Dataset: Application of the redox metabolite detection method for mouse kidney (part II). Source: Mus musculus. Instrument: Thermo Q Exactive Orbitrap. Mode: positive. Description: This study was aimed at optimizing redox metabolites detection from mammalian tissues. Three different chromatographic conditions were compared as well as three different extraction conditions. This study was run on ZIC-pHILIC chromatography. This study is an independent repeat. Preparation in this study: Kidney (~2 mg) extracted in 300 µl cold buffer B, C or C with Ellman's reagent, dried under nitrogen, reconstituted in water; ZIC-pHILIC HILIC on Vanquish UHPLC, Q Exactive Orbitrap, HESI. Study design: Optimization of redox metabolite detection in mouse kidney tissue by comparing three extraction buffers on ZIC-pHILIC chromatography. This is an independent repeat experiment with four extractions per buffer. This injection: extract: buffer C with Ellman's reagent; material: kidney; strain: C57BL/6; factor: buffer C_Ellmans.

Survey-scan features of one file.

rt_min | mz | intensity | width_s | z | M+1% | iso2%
3.39 | 346.222 | 1.1e5 | 16 | - | - | -
3.39 | 180.110 | 9.8e4 | 10 | - | - | -
3.42 | 233.149 | 6.7e5 | 33 | - | - | -
3.42 | 136.062 | 4.2e5 | 23 | - | - | -
3.42 | 116.071 | 4.0e5 | 17 | - | - | -
3.42 | 472.175 | 3.9e5 | 15 | - | - | -
3.42 | 876.800 | 2.8e5 | 77 | - | - | -
3.42 | 141.066 | 2.7e5 | 13 | - | - | -
3.42 | 130.065 | 2.7e5 | 16 | - | - | -
3.42 | 281.149 | 2.0e5 | 33 | - | - | -
3.42 | 434.334 | 1.3e5 | 22 | - | - | -
3.44 | 878.878 | 8.4e5 | 10 | 1 | 31 | 30
3.44 | 516.426 | 7.1e5 | 73 | - | - | -
3.44 | 428.189 | 7.1e5 | 17 | - | - | -
3.44 | 227.147 | 5.4e5 | 28 | - | - | -
3.44 | 873.922 | 3.6e5 | 12 | 1 | 41 | 35
3.44 | 159.117 | 3.5e5 | 88 | - | - | -
3.44 | 464.373 | 2.3e5 | 53 | - | - | -
3.44 | 868.887 | 2.2e5 | 6 | - | - | -
3.44 | 171.138 | 1.8e5 | 71 | - | - | -
3.44 | 380.191 | 1.5e5 | 22 | - | - | -
3.44 | 822.754 | 1.3e5 | 29 | - | - | -
3.44 | 235.169 | 1.2e5 | 67 | - | - | -
3.44 | 74.097 | 1.1e5 | 23 | - | - | -
3.46 | 263.102 | 5.4e5 | 17 | - | - | -
3.46 | 326.207 | 2.8e5 | 39 | - | - | -
3.46 | 475.138 | 2.7e5 | 17 | - | - | -
3.46 | 311.163 | 2.7e5 | 66 | - | - | -
3.46 | 532.015 | 2.6e5 | 12 | - | - | -
3.46 | 502.040 | 2.3e5 | 16 | - | - | -
3.46 | 368.228 | 2.2e5 | 20 | - | - | -
3.46 | 894.851 | 1.5e5 | 13 | - | - | -
3.46 | 234.134 | 1.5e5 | 17 | - | - | -
3.46 | 359.131 | 1.3e5 | 9 | - | - | -
3.46 | 482.324 | 1.2e5 | 19 | - | - | -
3.46 | 140.082 | 1.0e5 | 14 | - | - | -
3.46 | 898.784 | 9.2e4 | 16 | - | - | -
3.49 | 382.207 | 5.2e5 | 12 | - | - | -
3.49 | 419.110 | 5.0e5 | 30 | - | - | -
3.49 | 121.040 | 4.6e5 | 22 | - | - | -
3.49 | 524.234 | 1.8e5 | 19 | - | - | -
3.49 | 351.169 | 1.7e5 | 20 | - | - | -
3.49 | 279.134 | 1.6e5 | 20 | - | - | -
3.49 | 398.167 | 1.6e5 | 19 | - | - | -
3.49 | 191.121 | 1.3e5 | 13 | - | - | -
3.49 | 763.599 | 1.2e5 | 17 | - | - | -
3.49 | 174.149 | 1.1e5 | 10 | - | - | -
3.51 | 139.050 | 6.4e5 | 22 | - | - | -
3.51 | 229.154 | 4.2e5 | 36 | - | - | -
3.51 | 410.940 | 3.9e5 | 23 | - | - | -
3.51 | 449.969 | 3.9e5 | 26 | - | - | -
3.51 | 266.138 | 3.4e5 | 16 | - | - | -
3.51 | 836.916 | 2.8e5 | 9 | - | - | -
3.51 | 440.943 | 2.0e5 | 13 | - | - | -
3.51 | 850.784 | 1.7e5 | 39 | - | - | -
3.51 | 852.889 | 1.7e5 | 10 | - | - | -
3.51 | 225.072 | 1.6e5 | 13 | - | - | -
3.51 | 214.091 | 1.5e5 | 15 | - | - | -
3.51 | 170.045 | 1.5e5 | 17 | - | - | -
3.51 | 523.955 | 1.3e5 | 14 | - | - | -
3.51 | 271.091 | 1.2e5 | 10 | - | - | -
3.51 | 216.087 | 1.2e5 | 19 | - | - | -
3.51 | 294.144 | 1.1e5 | 17 | - | - | -
3.51 | 218.102 | 1.0e5 | 17 | - | - | -
3.51 | 84.285 | 9.8e4 | 19 | - | - | -
3.54 | 846.906 | 1.1e6 | 12 | 1 | 35 | 29
3.54 | 195.076 | 3.3e5 | 13 | - | - | -
3.54 | 147.076 | 2.3e5 | 19 | - | - | -
3.54 | 111.493 | 1.1e5 | 17 | - | - | -
3.56 | 239.175 | 7.9e5 | 20 | 1 | 21 | -
3.56 | 445.946 | 5.2e5 | 23 | - | - | -
3.56 | 445.952 | 4.6e5 | 17 | - | - | -
3.56 | 245.149 | 2.7e5 | 22 | - | - | -
3.56 | 253.118 | 2.3e5 | 14 | - | - | -
3.56 | 288.180 | 1.8e5 | 41 | - | - | -
3.56 | 187.096 | 1.2e5 | 29 | - | - | -
3.56 | 149.013 | 1.1e5 | 19 | - | - | -
3.56 | 445.727 | 8.3e4 | 9 | - | - | -
3.59 | 120.044 | 1.7e5 | 17 | - | - | -
3.59 | 169.086 | 1.5e5 | 22 | - | - | -
3.59 | 240.142 | 1.4e5 | 35 | - | - | -
3.59 | 371.315 | 8.4e4 | 16 | - | - | -
3.61 | 125.096 | 8.0e5 | 22 | - | - | -
3.61 | 841.949 | 2.0e5 | 17 | - | - | -
3.61 | 151.061 | 1.6e5 | 36 | - | - | -
3.61 | 357.213 | 1.1e5 | 27 | - | - | -
3.61 | 859.196 | 1.1e5 | 10 | - | - | -
3.63 | 306.111 | 5.8e5 | 20 | - | - | -
3.63 | 374.228 | 2.3e5 | 23 | - | - | -
3.63 | 286.103 | 2.2e5 | 19 | - | - | -
3.63 | 320.142 | 2.0e5 | 20 | - | - | -
3.63 | 240.036 | 1.6e5 | 33 | - | - | -
3.63 | 224.059 | 1.1e5 | 12 | - | - | -
3.66 | 416.373 | 8.2e4 | 9 | - | - | -
3.68 | 265.121 | 6.3e5 | 30 | - | - | -
3.68 | 160.133 | 6.3e5 | 19 | - | - | -
3.68 | 167.081 | 2.2e5 | 23 | - | - | -
3.68 | 154.061 | 2.1e5 | 17 | - | - | -
3.68 | 364.196 | 1.9e5 | 26 | - | - | -
3.68 | 421.960 | 1.5e5 | 17 | - | - | -
3.68 | 396.186 | 1.3e5 | 19 | - | - | -
3.68 | 253.143 | 1.3e5 | 29 | - | - | -
3.68 | 362.199 | 1.2e5 | 22 | - | - | -
3.68 | 388.232 | 1.2e5 | 27 | - | - | -
3.68 | 255.116 | 1.1e5 | 10 | - | - | -
3.68 | 162.022 | 1.0e5 | 22 | - | - | -
3.68 | 255.133 | 9.0e4 | 9 | - | - | -
3.71 | 319.138 | 1.2e6 | 25 | - | - | -
3.71 | 297.144 | 9.9e5 | 36 | - | - | -
3.71 | 377.145 | 8.4e5 | 19 | 1 | 20 | -
3.71 | 231.134 | 6.2e5 | 25 | - | - | -
3.71 | 222.079 | 5.7e5 | 26 | - | - | -
3.71 | 143.107 | 2.2e5 | 30 | - | - | -
3.71 | 136.021 | 2.0e5 | 111 | - | - | -
3.71 | 489.398 | 1.4e5 | 41 | - | - | -
3.71 | 273.253 | 8.3e4 | 10 | - | - | -
3.73 | 114.128 | 1.2e5 | 19 | - | - | -
3.73 | 174.076 | 1.1e5 | 26 | - | - | -
3.75 | 169.061 | 7.1e5 | 38 | - | - | -
3.75 | 142.086 | 6.2e5 | 17 | - | - | -
3.75 | 414.229 | 2.8e5 | 7 | - | - | -
3.75 | 90.548 | 2.4e5 | 56 | - | - | -
3.75 | 221.096 | 1.6e5 | 36 | - | - | -
3.75 | 180.110 | 1.3e5 | 12 | - | - | -
3.75 | 266.124 | 9.6e4 | 16 | - | - | -
3.75 | 171.100 | 8.3e4 | 25 | - | - | -
3.78 | 116.053 | 9.0e4 | 12 | - | - | -
3.78 | 113.023 | 8.2e4 | 12 | - | - | -
3.80 | 232.149 | 4.2e5 | 10 | - | - | -
3.80 | 113.034 | 1.6e5 | 27 | - | - | -
3.80 | 354.176 | 1.5e5 | 30 | - | - | -
3.80 | 153.091 | 1.2e5 | 16 | - | - | -
3.80 | 127.087 | 1.2e5 | 14 | - | - | -
3.80 | 241.093 | 1.1e5 | 23 | - | - | -
3.83 | 436.931 | 7.9e5 | 62 | 1 | 21 | -
3.83 | 415.038 | 3.7e5 | 10 | - | - | -
3.83 | 832.905 | 9.2e4 | 23 | - | - | -
3.85 | 240.102 | 7.5e5 | 17 | 1 | 19 | -
3.85 | 817.934 | 6.3e5 | 51 | 1 | 35 | -
3.85 | 113.071 | 3.8e5 | 17 | - | - | -
3.85 | 90.546 | 1.9e5 | 56 | - | - | -
3.85 | 332.206 | 1.8e5 | 46 | - | - | -
3.85 | 298.147 | 1.7e5 | 33 | - | - | -
3.85 | 173.081 | 1.1e5 | 10 | - | - | -
3.85 | 155.081 | 9.8e4 | 10 | - | - | -
3.85 | 252.034 | 9.1e4 | 9 | - | - | -
3.87 | 131.034 | 6.9e5 | 16 | - | - | -
3.87 | 118.123 | 3.8e5 | 17 | - | - | -
3.87 | 830.906 | 3.5e5 | 67 | - | - | -
3.87 | 228.232 | 2.3e5 | 191 | - | - | -
3.87 | 168.065 | 1.6e5 | 23 | - | - | -
3.87 | 310.165 | 1.5e5 | 19 | - | - | -
3.87 | 283.103 | 1.2e5 | 22 | - | - | -
3.87 | 184.073 | 1.2e5 | 29 | - | - | -
3.87 | 135.080 | 1.0e5 | 42 | - | - | -
3.87 | 158.118 | 1.0e5 | 20 | - | - | -
3.87 | 90.659 | 9.2e4 | 40 | - | - | -
3.90 | 103.500 | 4.4e5 | 16 | - | - | -
3.90 | 413.952 | 3.8e5 | 29 | - | - | -
3.90 | 134.060 | 2.5e5 | 19 | - | - | -
3.90 | 414.067 | 2.1e5 | 16 | - | - | -
3.90 | 85.028 | 1.5e5 | 22 | - | - | -
3.90 | 392.288 | 1.5e5 | 33 | - | - | -
3.90 | 184.181 | 1.1e5 | 20 | - | - | -
3.92 | 413.960 | 5.7e5 | 32 | - | - | -
3.92 | 415.972 | 2.8e5 | 33 | - | - | -
3.92 | 869.943 | 1.3e5 | 17 | - | - | -
3.92 | 418.948 | 1.2e5 | 17 | - | - | -
3.95 | 413.775 | 4.3e5 | 19 | 1 | 28 | -
3.95 | 143.081 | 1.3e5 | 13 | - | - | -
3.95 | 102.091 | 9.7e4 | 29 | - | - | -
3.97 | 413.927 | 2.0e5 | 16 | - | - | -
3.97 | 128.071 | 1.6e5 | 20 | - | - | -
3.97 | 115.075 | 8.9e4 | 12 | - | - | -
4.02 | 325.143 | 1.1e5 | 22 | - | - | -
4.02 | 188.092 | 9.5e4 | 6 | - | - | -
4.02 | 764.523 | 8.1e4 | 6 | - | - | -
4.04 | 212.103 | 1.1e6 | 30 | - | - | -
4.04 | 261.144 | 3.1e5 | 40 | - | - | -
4.04 | 350.986 | 2.3e5 | 26 | - | - | -
4.04 | 409.183 | 1.4e5 | 68 | - | - | -
4.04 | 274.139 | 1.2e5 | 30 | - | - | -
4.07 | 492.986 | 1.7e5 | 45 | - | - | -
4.07 | 90.107 | 1.2e5 | 26 | - | - | -
4.07 | 792.553 | 1.1e5 | 35 | - | - | -
4.07 | 103.751 | 9.3e4 | 22 | - | - | -
4.07 | 91.769 | 9.1e4 | 17 | - | - | -
4.09 | 417.997 | 8.0e5 | 26 | - | - | -
4.09 | 103.500 | 5.3e5 | 17 | - | - | -
4.09 | 396.980 | 4.7e5 | 16 | - | - | -
4.09 | 89.997 | 4.6e5 | 14 | - | - | -
4.09 | 89.995 | 3.3e5 | 14 | - | - | -
4.09 | 272.069 | 2.6e5 | 17 | - | - | -
4.09 | 233.151 | 1.4e5 | 7 | - | - | -
4.09 | 90.108 | 1.3e5 | 27 | - | - | -
4.09 | 271.111 | 1.2e5 | 20 | - | - | -
4.09 | 82.315 | 1.1e5 | 14 | - | - | -
4.12 | 367.005 | 8.4e5 | 6 | - | - | -
4.12 | 414.230 | 5.1e5 | 22 | - | - | -
4.12 | 336.023 | 1.9e5 | 10 | - | - | -
4.12 | 445.035 | 1.7e5 | 32 | - | - | -
4.12 | 256.118 | 1.6e5 | 22 | - | - | -
4.12 | 297.058 | 1.2e5 | 48 | - | - | -
4.14 | 750.039 | 1.7e5 | 22 | - | - | -
4.14 | 151.112 | 1.2e5 | 29 | - | - | -
4.16 | 293.104 | 2.1e5 | 22 | - | - | -
4.16 | 193.044 | 1.6e5 | 17 | - | - | -
4.16 | 213.106 | 1.2e5 | 19 | - | - | -
4.16 | 82.314 | 8.9e4 | 17 | - | - | -
4.19 | 276.180 | 1.0e6 | 25 | - | - | -
4.19 | 491.983 | 7.8e5 | 49 | - | - | -
4.19 | 251.077 | 1.0e5 | 16 | - | - | -
4.21 | 294.100 | 7.2e5 | 22 | - | - | -
4.21 | 268.089 | 6.9e5 | 27 | - | - | -
4.21 | 367.005 | 4.6e5 | 6 | - | - | -
4.21 | 158.081 | 2.0e5 | 38 | - | - | -
4.21 | 421.960 | 1.3e5 | 25 | - | - | -
4.21 | 160.097 | 1.3e5 | 19 | - | - | -
4.21 | 766.537 | 1.2e5 | 44 | - | - | -
4.24 | 364.989 | 4.7e5 | 20 | - | - | -
4.24 | 730.166 | 1.9e5 | 27 | - | - | -
4.24 | 418.949 | 9.3e4 | 13 | - | - | -
4.26 | 219.134 | 7.2e5 | 35 | 1 | 12 | -
4.26 | 670.988 | 6.1e5 | 16 | 1 | 38 | 24
4.26 | 160.133 | 4.8e5 | 19 | - | - | -
4.26 | 432.106 | 2.7e5 | 19 | - | - | -
4.26 | 268.123 | 2.5e5 | 17 | - | - | -
4.26 | 372.077 | 2.1e5 | 17 | - | - | -
4.26 | 403.233 | 1.8e5 | 137 | - | - | -
4.26 | 277.184 | 1.8e5 | 26 | - | - | -
4.26 | 268.219 | 1.6e5 | 22 | - | - | -
4.26 | 819.609 | 1.4e5 | 28 | 1 | 59 | -
4.26 | 424.342 | 1.0e5 | 31 | - | - | -
4.26 | 498.346 | 9.4e4 | 38 | - | - | -
4.26 | 350.327 | 9.1e4 | 26 | - | - | -
4.26 | 90.659 | 8.2e4 | 7 | - | - | -
4.28 | 398.977 | 4.6e5 | 19 | 1 | 18 | -
4.28 | 353.120 | 2.7e5 | 184 | - | - | -
4.28 | 813.684 | 2.1e5 | 58 | - | - | -
4.28 | 258.116 | 2.0e5 | 23 | - | - | -
4.28 | 204.087 | 1.8e5 | 70 | - | - | -
4.28 | 245.113 | 1.7e5 | 17 | - | - | -
4.28 | 831.908 | 1.4e5 | 29 | 1 | 62 | -
4.28 | 434.334 | 1.1e5 | 83 | - | - | -
4.28 | 197.128 | 1.1e5 | 19 | - | - | -
4.28 | 118.086 | 1.0e5 | 20 | - | - | -
4.28 | 849.773 | 9.4e4 | 14 | - | - | -
4.28 | 162.076 | 9.4e4 | 16 | - | - | -
4.28 | 127.112 | 9.0e4 | 39 | - | - | -
4.31 | 260.160 | 9.2e5 | 28 | 1 | 15 | -
4.31 | 435.939 | 8.1e5 | 70 | - | - | -
4.31 | 340.102 | 4.3e5 | 20 | 1 | 19 | -
4.31 | 234.133 | 3.0e5 | 30 | - | - | -
4.31 | 199.108 | 2.1e5 | 17 | - | - | -
4.31 | 832.584 | 1.2e5 | 26 | - | - | -
4.31 | 354.176 | 1.1e5 | 25 | - | - | -
4.31 | 255.098 | 1.1e5 | 23 | - | - | -
4.31 | 257.989 | 1.1e5 | 16 | - | - | -
4.31 | 294.136 | 1.0e5 | 14 | - | - | -
4.31 | 253.100 | 9.9e4 | 9 | - | - | -
4.31 | 431.130 | 9.8e4 | 7 | - | - | -
4.31 | 380.241 | 8.5e4 | 29 | - | - | -
4.33 | 347.102 | 2.3e5 | 26 | - | - | -
4.33 | 489.398 | 1.1e5 | 66 | - | - | -
4.33 | 229.957 | 9.3e4 | 10 | - | - | -
4.33 | 380.182 | 8.9e4 | 12 | - | - | -
4.36 | 273.144 | 4.5e5 | 19 | - | - | -
4.36 | 246.114 | 2.0e5 | 17 | - | - | -
4.36 | 316.150 | 1.8e5 | 19 | - | - | -
4.36 | 258.109 | 1.8e5 | 20 | - | - | -
4.36 | 875.788 | 1.0e5 | 51 | - | - | -
4.36 | 188.092 | 8.4e4 | 20 | - | - | -
4.38 | 262.176 | 5.5e5 | 17 | 1 | 14 | -
4.38 | 277.011 | 3.2e5 | 17 | - | - | -
4.38 | 311.164 | 3.0e5 | 89 | - | - | -
4.38 | 181.090 | 2.2e5 | 22 | - | - | -
4.38 | 475.953 | 2.0e5 | 36 | - | - | -
4.38 | 290.207 | 1.9e5 | 17 | - | - | -
4.38 | 355.005 | 1.7e5 | 22 | - | - | -
4.38 | 318.202 | 1.5e5 | 20 | - | - | -
4.38 | 780.553 | 1.5e5 | 44 | - | - | -
4.38 | 830.569 | 1.3e5 | 26 | 1 | 49 | -
4.38 | 240.170 | 1.2e5 | 23 | - | - | -
4.38 | 482.361 | 1.2e5 | 32 | - | - | -
4.38 | 324.091 | 1.2e5 | 16 | - | - | -
4.38 | 149.013 | 1.2e5 | 61 | - | - | -
4.40 | 202.107 | 6.2e5 | 22 | 1 | 14 | -
4.40 | 186.076 | 4.1e5 | 38 | - | - | -
4.40 | 276.019 | 3.8e5 | 15 | - | - | -
4.40 | 184.097 | 3.0e5 | 19 | - | - | -
4.40 | 259.201 | 2.6e5 | 31 | - | - | -
4.40 | 522.356 | 2.0e5 | 39 | 1 | 41 | -
4.40 | 394.016 | 1.4e5 | 20 | - | - | -
4.40 | 136.055 | 1.3e5 | 17 | - | - | -
4.40 | 215.102 | 1.3e5 | 31 | - | - | -
4.40 | 361.208 | 1.1e5 | 12 | - | - | -
4.40 | 390.081 | 9.5e4 | 17 | - | - | -
4.43 | 177.105 | 4.3e5 | 32 | - | - | -
4.43 | 242.099 | 3.7e5 | 17 | - | - | -
4.43 | 366.141 | 2.1e5 | 20 | - | - | -
4.43 | 176.037 | 1.9e5 | 29 | - | - | -
4.43 | 369.149 | 1.6e5 | 15 | - | - | -
4.43 | 160.079 | 1.4e5 | 29 | - | - | -
4.43 | 764.559 | 1.4e5 | 33 | 1 | 58 | -
4.43 | 291.172 | 1.3e5 | 15 | - | - | -
4.43 | 302.160 | 1.1e5 | 23 | - | - | -
4.43 | 243.134 | 1.0e5 | 23 | - | - | -
4.43 | 184.181 | 9.9e4 | 85 | - | - | -
4.43 | 371.315 | 9.0e4 | 47 | - | - | -
4.43 | 816.589 | 8.2e4 | 36 | - | - | -
4.43 | 199.133 | 8.1e4 | 15 | - | - | -
4.43 | 401.115 | 8.0e4 | 15 | - | - | -
4.43 | 872.769 | 7.9e4 | 36 | - | - | -
4.45 | 271.092 | 5.0e5 | 19 | - | - | -
4.45 | 488.395 | 4.0e5 | 71 | - | - | -
4.45 | 157.170 | 3.4e5 | 39 | - | - | -
4.45 | 240.036 | 3.3e5 | 20 | - | - | -
4.45 | 382.207 | 2.0e5 | 20 | - | - | -
4.45 | 780.770 | 1.8e5 | 41 | 2 | 64 | -
4.45 | 900.801 | 1.6e5 | 47 | - | - | -
4.45 | 293.207 | 1.6e5 | 15 | - | - | -
4.45 | 746.605 | 1.6e5 | 52 | 1 | 56 | -
4.45 | 848.769 | 1.5e5 | 61 | - | - | -
4.45 | 665.791 | 1.5e5 | 33 | - | - | -
4.45 | 128.070 | 1.3e5 | 65 | - | - | -
4.45 | 285.093 | 1.3e5 | 17 | - | - | -
4.45 | 768.589 | 1.3e5 | 32 | - | - | -
4.45 | 312.191 | 1.2e5 | 35 | - | - | -
4.45 | 720.589 | 1.2e5 | 51 | - | - | -
4.45 | 90.055 | 1.1e5 | 20 | - | - | -
4.45 | 220.103 | 1.0e5 | 9 | - | - | -
4.45 | 833.587 | 9.2e4 | 17 | - | - | -
4.45 | 124.039 | 8.4e4 | 15 | - | - | -
4.45 | 78.174 | 8.2e4 | 31 | - | - | -
4.45 | 322.295 | 7.9e4 | 25 | - | - | -
4.48 | 137.059 | 5.7e5 | 17 | - | - | -
4.48 | 246.144 | 2.9e5 | 49 | - | - | -
4.48 | 265.175 | 2.3e5 | 16 | - | - | -
4.48 | 136.058 | 1.8e5 | 16 | - | - | -
4.48 | 381.188 | 1.5e5 | 28 | - | - | -
4.48 | 466.908 | 1.1e5 | 39 | - | - | -
4.48 | 136.105 | 8.8e4 | 22 | - | - | -
4.48 | 733.557 | 7.9e4 | 23 | - | - | -
4.50 | 360.213 | 3.8e5 | 23 | - | - | -
4.50 | 136.056 | 2.2e5 | 16 | - | - | -
4.50 | 193.143 | 9.6e4 | 61 | - | - | -
4.50 | 340.268 | 8.0e4 | 10 | - | - | -
4.53 | 450.933 | 1.1e5 | 49 | - | - | -
4.53 | 131.162 | 9.3e4 | 23 | - | - | -
4.55 | 836.614 | 1.3e5 | 32 | - | - | -
4.55 | 214.180 | 1.2e5 | 89 | - | - | -
4.55 | 352.018 | 1.2e5 | 23 | - | - | -
4.55 | 744.590 | 1.0e5 | 39 | - | - | -
4.57 | 203.102 | 7.4e5 | 25 | 1 | 12 | -
4.57 | 289.055 | 7.2e5 | 20 | 1 | 15 | -
4.57 | 130.050 | 5.4e5 | 29 | - | - | -
4.57 | 334.113 | 5.0e5 | 16 | - | - | -
4.57 | 600.016 | 4.9e5 | 57 | 1 | 29 | -
4.57 | 159.117 | 3.3e5 | 65 | - | - | -
4.57 | 346.222 | 3.2e5 | 31 | - | - | -
4.57 | 852.890 | 2.9e5 | 48 | 1 | 36 | 34
4.57 | 902.816 | 2.3e5 | 57 | 1 | 57 | -
4.57 | 780.269 | 2.2e5 | 35 | - | - | -
4.57 | 139.042 | 2.1e5 | 17 | - | - | -
4.57 | 119.035 | 1.6e5 | 22 | - | - | -
4.57 | 850.784 | 1.3e5 | 29 | 1 | 65 | -
4.57 | 345.087 | 1.2e5 | 33 | - | - | -
4.57 | 173.092 | 1.1e5 | 15 | - | - | -
4.57 | 789.619 | 9.6e4 | 41 | - | - | -
4.57 | 113.060 | 8.5e4 | 47 | - | - | -
4.57 | 141.091 | 8.5e4 | 31 | - | - | -
4.60 | 446.121 | 4.2e5 | 26 | 1 | 26 | 43
4.60 | 335.015 | 3.2e5 | 52 | - | - | -
4.60 | 138.055 | 2.5e5 | 22 | - | - | -
4.60 | 260.149 | 2.3e5 | 25 | - | - | -
4.60 | 837.919 | 2.2e5 | 52 | - | - | -
4.60 | 474.009 | 2.1e5 | 20 | - | - | -
4.60 | 876.800 | 2.1e5 | 65 | 1 | 66 | -
4.60 | 475.148 | 1.4e5 | 29 | - | - | -
4.60 | 904.830 | 1.3e5 | 58 | - | - | -
4.60 | 496.939 | 1.2e5 | 48 | - | - | -
4.60 | 492.405 | 1.0e5 | 71 | - | - | -
4.60 | 521.343 | 9.7e4 | 36 | - | - | -
4.60 | 192.102 | 9.4e4 | 19 | - | - | -
4.60 | 849.773 | 9.3e4 | 7 | - | - | -
4.60 | 930.847 | 8.8e4 | 20 | - | - | -
4.60 | 815.697 | 8.5e4 | 16 | - | - | -
4.60 | 144.138 | 8.3e4 | 26 | - | - | -
4.62 | 168.011 | 3.7e5 | 54 | - | - | -
4.62 | 134.027 | 3.5e5 | 23 | - | - | -
4.62 | 414.198 | 2.1e5 | 26 | - | - | -
4.62 | 297.181 | 1.9e5 | 25 | - | - | -
4.62 | 114.062 | 1.8e5 | 10 | - | - | -
4.62 | 175.107 | 1.8e5 | 44 | - | - | -
4.62 | 412.164 | 1.8e5 | 29 | - | - | -
4.62 | 240.134 | 1.6e5 | 31 | - | - | -
4.62 | 126.022 | 1.4e5 | 22 | - | - | -
4.62 | 141.113 | 1.3e5 | 20 | - | - | -
4.62 | 193.064 | 1.2e5 | 31 | - | - | -
4.62 | 168.065 | 1.0e5 | 17 | - | - | -
